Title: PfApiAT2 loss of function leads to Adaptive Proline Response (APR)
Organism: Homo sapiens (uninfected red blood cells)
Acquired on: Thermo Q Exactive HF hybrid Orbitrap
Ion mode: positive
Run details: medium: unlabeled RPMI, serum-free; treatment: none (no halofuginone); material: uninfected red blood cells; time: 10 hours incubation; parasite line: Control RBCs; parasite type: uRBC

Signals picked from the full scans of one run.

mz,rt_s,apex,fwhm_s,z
552.402,458,3.8e5,3,-
632.333,458,2.6e5,2,1
110.097,458,2.2e6,2,1
242.925,458,1.5e6,3,1
563.329,458,1.1e6,4,-
564.325,458,3.3e5,4,1
316.878,458,2.7e5,2,-
248.891,458,6.2e5,2,-
174.938,458,4.5e5,3,-
278.880,458,3.6e5,2,-
182.902,458,2.5e5,2,-
300.862,458,2.4e5,2,-
124.923,458,1.5e6,1,-
106.951,458,6.2e5,3,-
646.287,458,4.3e5,3,-
158.922,459,2.0e6,3,-
316.836,459,2.6e5,2,-
332.852,459,2.5e5,2,-
264.865,459,6.6e5,2,-
294.854,459,3.2e5,2,-
258.899,459,2.1e6,2,1
198.876,459,6.9e5,2,-
348.826,459,4.5e5,2,-
387.009,459,3.7e5,3,-
332.810,459,3.0e5,2,-
410.847,459,2.6e5,2,-
280.839,459,1.1e6,2,-
432.787,459,2.8e5,2,-
282.837,459,2.6e5,2,-
342.860,460,3.8e5,2,-
364.800,460,9.9e5,2,-
426.821,460,7.2e5,2,-
310.828,460,2.9e5,2,-
348.784,460,2.6e5,2,-
442.795,460,2.6e6,7,1
296.812,460,2.4e6,7,-
358.834,460,1.9e6,9,1
176.894,460,1.2e6,3,-
510.783,460,6.7e5,2,-
448.761,460,6.0e5,2,-
112.896,460,4.7e5,3,-
124.928,460,4.2e5,2,-
616.683,460,4.0e5,2,-
560.310,460,3.9e5,2,1
402.756,460,3.1e5,2,-
594.744,460,3.1e5,2,-
532.723,460,3.0e5,2,-
216.848,460,2.5e5,5,-
678.704,460,2.4e5,2,-
526.757,461,2.4e6,7,1
380.774,461,2.0e6,6,1
464.735,461,8.8e5,6,-
610.717,461,8.2e5,8,-
298.810,461,6.9e5,6,-
612.716,461,4.4e5,7,-
420.728,461,2.3e5,5,-
418.730,461,4.8e5,6,-
550.695,461,3.2e5,6,-
294.842,462,2.4e6,5,1
462.765,462,1.1e6,5,1
548.697,462,6.3e5,6,-
694.678,462,6.1e5,7,-
632.657,462,5.6e5,6,-
466.733,462,4.5e5,5,-
716.618,462,3.2e5,6,-
710.652,462,2.3e6,3,1
628.689,462,1.9e6,4,1
794.613,462,1.7e6,4,1
126.921,462,1.2e6,6,-
714.649,462,4.8e5,3,-
292.838,462,3.3e5,3,-
546.727,463,1.6e6,4,1
210.882,463,1.2e6,5,-
798.610,463,4.4e5,5,-
634.655,463,2.8e5,6,-
630.688,463,4.7e5,4,-
105.110,463,6.9e5,1,-
461.771,463,3.3e5,5,-
378.804,463,2.9e5,4,-
778.639,464,4.9e5,7,-
780.638,464,3.1e5,6,-
627.694,464,2.5e5,5,-
696.676,464,3.7e5,8,-
122.920,465,8.6e5,6,-
261.928,465,1.0e6,3,-
148.060,465,1.4e6,2,1
730.248,465,2.8e5,4,1
646.287,465,1.5e6,3,1
223.972,465,1.2e6,3,-
345.889,465,7.2e5,3,-
130.050,465,5.0e5,3,-
263.926,465,2.6e5,3,-
363.899,466,4.6e5,4,-
546.353,466,2.5e5,3,1
279.938,466,4.8e5,3,-
120.066,467,1.5e6,4,-
510.783,467,3.8e5,7,-
180.003,467,3.7e5,4,-
426.821,467,3.5e5,8,-
522.355,468,2.2e6,3,1
102.055,468,4.0e5,5,-
349.883,468,3.9e5,4,-
644.271,468,3.0e5,3,1
548.311,468,6.8e5,3,1
280.839,468,4.1e5,9,-
106.050,469,1.6e6,1,-
102.128,469,7.7e5,4,-
510.355,469,5.2e5,4,1
265.922,469,3.9e5,4,-
196.878,469,1.8e6,11,-
106.050,469,1.5e6,3,1
165.987,469,7.2e5,4,-
333.910,469,3.2e5,4,-
301.094,470,2.5e6,4,1
185.128,470,3.7e5,6,-
198.876,470,3.3e5,11,-
342.860,470,2.5e5,9,-
88.039,470,2.5e5,4,-
86.096,470,2.4e5,3,-
150.112,470,7.9e5,4,1
186.215,470,3.0e5,3,-
83.060,470,4.5e5,5,-
558.295,470,1.4e6,3,1
263.138,470,1.1e6,4,1
212.842,470,8.1e5,5,-
620.254,470,3.3e5,4,-
188.068,470,2.9e5,4,-
258.899,471,1.0e6,11,-
164.128,471,3.6e5,5,-
262.083,471,2.7e5,4,-
618.255,472,2.0e6,5,1
174.896,472,1.8e6,2,-
520.340,472,1.7e6,4,1
144.982,472,9.5e5,10,-
510.391,472,2.5e5,3,1
702.216,472,2.4e5,4,-
105.110,472,1.0e6,3,1
174.886,472,3.2e5,5,-
86.096,472,2.7e5,4,-
602.282,472,9.5e5,5,1
196.868,472,3.8e5,9,-
146.117,473,3.1e5,4,-
90.055,474,1.3e6,1,-
174.896,474,1.5e6,4,-
207.022,474,9.4e5,3,-
287.038,474,6.2e5,3,1
146.980,474,4.7e5,9,-
83.060,474,4.5e5,5,-
186.212,474,3.9e5,3,-
284.125,474,2.9e5,5,-
84.911,475,1.2e6,1,-
158.922,475,6.4e5,16,-
86.909,475,4.6e5,2,-
242.925,475,3.5e5,10,-
508.375,475,2.4e5,4,1
199.101,475,8.3e5,6,1
206.072,475,2.3e5,3,-
546.332,475,2.6e5,3,-
116.107,476,7.7e5,2,-
214.081,476,2.9e5,10,-
661.298,476,2.7e5,3,1
86.909,476,1.3e6,1,-
120.102,476,3.8e5,5,-
214.100,476,2.5e5,3,-
102.128,476,9.6e5,9,-
186.218,476,7.2e5,8,-
180.904,476,6.2e5,16,-
317.915,476,5.6e5,3,1
261.182,476,2.3e5,8,-
301.941,477,4.9e5,3,-
520.280,477,4.3e5,3,1
276.996,477,4.0e5,2,-
360.957,477,3.9e5,3,-
249.928,477,3.1e5,3,-
292.970,477,2.8e5,2,-
482.323,477,2.5e5,3,1
149.993,477,2.4e6,3,-
344.983,477,5.2e5,2,1
329.009,477,2.9e5,2,-
285.967,477,2.7e5,3,-
90.977,477,2.6e5,25,-
86.909,477,1.8e6,2,-
134.019,477,9.2e5,2,1
75.100,477,4.2e5,14,-
211.915,477,3.1e5,3,-
116.107,478,1.6e6,4,1
132.065,478,7.2e5,1,-
90.091,478,1.1e6,2,-
214.079,478,3.4e5,20,-
186.213,478,3.7e5,8,-
520.316,479,1.4e6,4,1
482.360,479,1.0e6,4,1
421.958,479,2.4e5,4,-
118.061,479,6.1e5,3,-
330.072,480,2.7e6,4,1
368.028,480,1.1e6,4,1
384.002,480,6.6e5,4,-
244.154,480,6.0e5,4,1
405.984,480,5.0e5,5,-
390.010,480,4.5e5,4,1
352.054,480,4.2e5,4,-
90.055,480,1.4e6,2,-
179.048,480,5.1e5,4,1
132.102,480,3.7e5,24,-
72.081,480,3.5e5,3,-
319.105,482,4.6e5,5,1
86.060,482,3.1e5,4,-
192.003,482,3.8e5,4,-
214.100,482,3.0e5,18,-
207.977,482,5.7e5,4,1
114.092,482,3.5e5,34,-
316.072,483,1.9e6,4,1
131.118,483,4.3e5,4,1
186.213,483,3.7e5,4,-
261.087,483,1.7e6,4,1
428.005,483,5.7e5,3,1
75.100,483,3.9e5,2,-
283.069,483,3.7e5,3,-
299.043,484,1.8e6,3,1
135.977,484,1.1e6,4,-
412.031,484,4.7e5,3,1
316.952,484,3.6e5,3,-
345.978,484,2.6e5,3,-
122.925,484,1.4e6,5,-
200.128,484,1.1e6,4,1
509.273,484,9.3e5,3,1
120.003,484,8.5e5,4,-
87.055,484,4.6e5,3,-
186.213,484,4.2e5,7,-
248.965,484,2.8e5,3,-
106.086,484,1.4e6,2,-
171.016,484,2.3e5,5,-
192.998,485,1.8e6,5,1
124.087,485,9.4e5,14,-
321.960,485,3.6e5,3,-
305.986,485,3.4e5,3,-
300.978,485,2.8e5,3,-
155.042,485,8.1e5,5,1
134.117,485,7.6e5,10,1
116.034,485,3.8e5,7,-
214.079,486,3.1e5,14,-
106.086,486,1.9e6,3,1
87.055,486,5.6e5,4,-
177.024,486,5.2e5,6,-
184.037,486,3.3e5,4,-
186.228,486,3.8e5,18,-
186.230,487,4.2e5,20,-
130.086,487,9.8e5,2,1
83.060,487,4.5e5,3,-
131.162,487,4.7e5,28,-
116.071,488,9.4e5,1,-
84.044,488,4.1e5,2,-
88.039,488,2.3e5,17,-
146.165,488,6.7e5,20,-
118.123,488,3.8e5,9,-
270.110,488,8.4e5,3,1
131.053,489,9.5e5,2,-
76.076,489,1.1e6,2,-
316.072,489,9.3e5,3,1
83.060,489,4.8e5,5,-
459.026,489,3.2e5,2,1
224.986,490,8.7e5,6,1
101.071,490,7.4e5,2,-
407.012,490,6.8e5,5,-
186.213,490,4.1e5,15,-
443.052,490,2.8e5,2,-
70.065,490,5.5e5,1,-
391.038,490,1.5e6,5,1
559.089,490,1.0e6,4,1
575.063,490,5.6e5,4,1
152.032,490,1.3e6,4,-
375.064,490,1.3e6,5,1
230.113,490,1.1e6,4,-
543.116,490,1.0e6,3,1
527.142,490,4.3e5,4,1
223.991,490,3.1e5,6,-
727.140,490,2.9e5,3,1
268.069,491,1.6e6,3,1
151.048,491,1.6e6,4,1
84.044,491,1.5e6,3,1
148.073,491,3.4e5,4,-
252.095,491,4.1e5,3,-
101.071,491,9.6e5,3,1
117.074,492,1.6e6,1,-
167.021,492,5.2e5,3,-
200.128,492,1.7e6,5,-
144.982,492,1.2e6,17,-
359.091,492,5.3e5,4,-
290.134,492,4.3e5,4,-
123.081,492,4.2e5,19,-
149.080,492,2.8e5,4,-
107.070,492,2.8e5,37,-
512.110,493,2.9e5,2,-
344.058,493,4.8e5,2,-
528.085,493,3.1e5,1,-
360.033,493,2.9e5,3,-
127.050,493,2.5e5,5,-
151.144,494,1.7e6,3,1
114.032,494,2.8e5,3,-
102.091,494,4.0e5,5,-
481.104,494,2.8e5,2,-
178.006,494,3.0e5,4,-
434.124,495,5.5e5,3,1
154.026,495,5.0e5,3,-
329.027,495,3.4e5,3,-
83.060,495,3.4e5,3,-
236.071,495,2.4e5,31,-
191.982,495,2.5e6,4,1
297.079,495,1.2e6,3,1
313.053,495,1.0e6,3,1
134.045,495,7.5e5,17,-
450.098,495,3.9e5,2,-
381.040,495,3.4e5,3,-
138.052,495,1.4e6,3,1
118.065,496,8.8e5,53,-
142.948,496,4.4e5,10,-
203.128,496,2.9e5,3,-
214.099,496,2.7e5,2,-
90.977,496,2.4e5,11,-
185.128,496,3.5e5,4,-
117.077,496,2.5e5,3,-
225.121,497,1.6e6,3,1
204.136,497,4.1e5,4,-
83.060,497,3.2e5,2,-
241.095,497,2.1e6,4,1
186.149,497,5.5e5,4,-
263.076,497,3.7e5,3,-
354.096,497,3.0e5,4,-
214.099,497,2.9e5,4,-
156.042,497,2.8e5,3,-
191.102,498,5.7e5,4,-
278.080,498,5.2e5,3,-
100.076,498,3.8e5,4,-
146.980,498,5.4e5,17,-
214.079,498,3.0e5,3,-
123.081,498,5.6e5,5,-
188.228,498,5.5e5,32,-
118.086,499,7.5e5,6,-
149.023,499,3.1e5,33,-
158.154,499,2.7e5,29,-
206.140,499,2.2e6,7,1
146.165,499,8.1e5,5,-
125.084,499,6.0e5,6,-
118.123,499,3.7e5,4,-
224.068,499,3.3e5,4,-
189.113,499,3.2e5,5,-
187.218,499,3.0e5,8,-
208.094,499,2.5e5,3,-
132.077,499,2.2e6,1,-
335.313,499,1.7e6,38,-
165.113,499,8.9e5,6,-
276.180,499,3.1e5,5,-
269.148,499,2.6e5,4,-
102.128,499,1.0e6,27,1
83.060,499,5.3e5,4,-
230.139,499,2.9e5,8,-
203.219,499,2.5e5,31,-
131.162,500,4.0e5,3,-
217.088,500,2.5e5,38,-
215.088,500,2.4e5,7,-
214.100,501,3.0e5,4,-
186.214,501,4.0e5,5,-
240.101,502,4.4e5,3,-
126.128,502,2.5e5,9,-
252.077,502,3.8e5,3,-
186.106,502,3.2e5,3,-
190.107,502,1.3e6,3,-
268.051,502,8.8e5,4,-
293.207,503,4.0e5,5,-
168.102,504,4.6e5,6,-
243.183,505,2.1e6,4,1
102.092,505,4.0e5,16,-
104.417,505,2.7e5,4,-
103.590,505,2.8e5,5,-
103.798,506,3.0e5,1,-
106.114,506,1.6e6,5,-
321.238,507,1.1e6,2,-
176.040,507,1.1e6,4,-
170.029,507,3.4e5,2,-
115.050,507,3.8e5,3,-
116.107,508,4.8e5,4,-
207.988,508,3.3e5,5,-
307.109,508,6.7e5,4,-
323.083,508,4.8e5,5,-
159.030,508,4.8e5,46,-
416.197,508,1.3e6,3,-
192.014,508,1.2e6,4,-
152.022,509,2.2e6,5,-
159.065,509,3.5e5,4,-
256.094,509,3.3e5,4,-
234.002,509,2.7e5,3,-
432.171,509,6.1e5,3,-
438.179,509,4.9e5,4,-
547.266,509,3.9e5,4,-
249.173,509,2.6e5,3,-
113.071,509,2.5e5,4,-
301.102,509,8.8e5,3,-
214.059,509,5.8e5,3,-
240.120,509,3.1e5,5,-
171.029,509,3.0e5,6,-
